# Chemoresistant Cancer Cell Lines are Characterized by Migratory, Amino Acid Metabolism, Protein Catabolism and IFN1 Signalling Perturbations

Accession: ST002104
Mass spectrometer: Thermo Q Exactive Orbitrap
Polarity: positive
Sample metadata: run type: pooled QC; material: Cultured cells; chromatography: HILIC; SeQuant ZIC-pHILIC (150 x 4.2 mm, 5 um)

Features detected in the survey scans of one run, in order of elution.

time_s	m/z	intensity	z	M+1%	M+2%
727	209.017	1.3e6	-	-	-
727	250.140	1.0e6	-	-	-
727	530.237	8.7e5	-	-	-
727	156.077	8.3e5	-	-	-
728	416.157	1.3e6	-	-	-
728	318.061	1.2e6	-	-	-
728	117.441	8.0e5	-	-	-
729	207.019	2.7e6	-	-	-
729	123.097	8.8e5	-	-	-
729	469.166	8.5e5	-	-	-
730	118.052	5.3e6	-	-	-
730	221.035	3.8e6	-	-	-
730	118.117	2.9e6	-	-	-
730	235.165	2.2e6	-	-	-
730	171.096	2.1e6	-	-	-
730	570.422	1.8e6	-	-	-
730	115.050	1.5e6	-	-	-
730	350.102	1.3e6	-	-	-
730	190.127	1.2e6	-	-	-
730	173.137	9.7e5	-	-	-
730	144.936	9.5e5	-	-	-
730	391.284	8.6e5	-	-	-
730	390.191	8.3e5	-	-	-
730	118.737	8.2e5	-	-	-
730	118.105	2.5e6	-	-	-
730	145.001	1.7e6	-	-	-
730	276.728	1.2e6	-	-	-
731	468.162	3.1e6	-	-	-
732	229.118	1.5e6	-	-	-
732	212.116	1.4e6	-	-	-
732	529.150	8.3e5	-	-	-
733	257.150	9.6e5	-	-	-
733	146.165	8.0e5	-	-	-
735	160.097	3.6e6	-	-	-
735	144.102	2.6e6	-	-	-
736	242.115	2.6e6	-	-	-
736	201.576	2.1e6	-	-	-
736	1069.422	1.1e6	-	-	-
736	145.028	9.7e5	-	-	-
738	445.165	1.7e6	-	-	-
738	227.677	9.0e5	-	-	-
738	417.774	8.9e5	-	-	-
739	950.930	2.5e6	-	-	-
739	144.998	1.5e6	-	-	-
739	144.961	1.5e6	-	-	-
739	344.133	1.1e6	-	-	-
740	229.154	2.9e6	-	-	-
740	476.329	1.1e6	-	-	-
741	328.161	4.2e6	-	-	-
741	271.143	1.5e6	-	-	-
741	207.001	1.3e6	-	-	-
741	413.289	9.5e5	-	-	-
742	116.052	4.7e6	-	-	-
743	368.179	4.4e6	1	36	-
743	488.296	1.3e6	-	-	-
743	220.022	1.3e6	-	-	-
744	116.705	4.5e6	-	-	-
744	115.441	4.4e6	-	-	-
744	408.111	2.5e6	-	-	-
744	364.117	1.4e6	-	-	-
745	483.242	3.9e6	-	-	-
745	157.097	3.4e6	-	-	-
745	390.161	2.2e6	-	-	-
745	121.081	1.9e6	-	-	-
745	192.576	1.6e6	-	-	-
745	432.089	1.4e6	-	-	-
745	384.145	9.1e5	-	-	-
746	160.034	3.0e6	-	-	-
746	237.148	2.8e6	-	-	-
746	430.093	2.1e6	-	-	-
746	545.156	1.9e6	-	-	-
746	246.030	1.4e6	-	-	-
747	697.539	1.3e6	-	-	-
748	198.089	4.8e6	-	-	-
748	307.952	3.0e6	-	-	-
748	309.950	2.9e6	-	-	-
748	205.003	2.4e6	-	-	-
748	568.407	1.6e6	-	-	-
748	276.728	1.0e6	-	-	-
748	92.059	9.5e5	-	-	-
749	344.134	1.2e6	-	-	-
750	116.041	4.6e6	-	-	-
750	681.516	1.9e6	-	-	-
751	200.176	2.0e6	-	-	-
751	144.962	1.5e6	-	-	-
751	1069.798	1.3e6	-	-	-
752	950.816	2.4e6	-	-	-
752	248.124	1.6e6	-	-	-
752	951.259	1.3e6	-	-	-
752	244.094	1.1e6	-	-	-
755	951.041	2.3e6	-	-	-
756	115.050	2.8e6	-	-	-
756	243.133	1.7e6	-	-	-
756	255.101	1.1e6	-	-	-
756	145.028	8.0e5	-	-	-
758	155.043	2.6e6	-	-	-
758	288.253	1.2e6	-	-	-
758	162.055	1.1e6	-	-	-
758	164.982	9.4e5	-	-	-
758	205.098	9.3e5	-	-	-
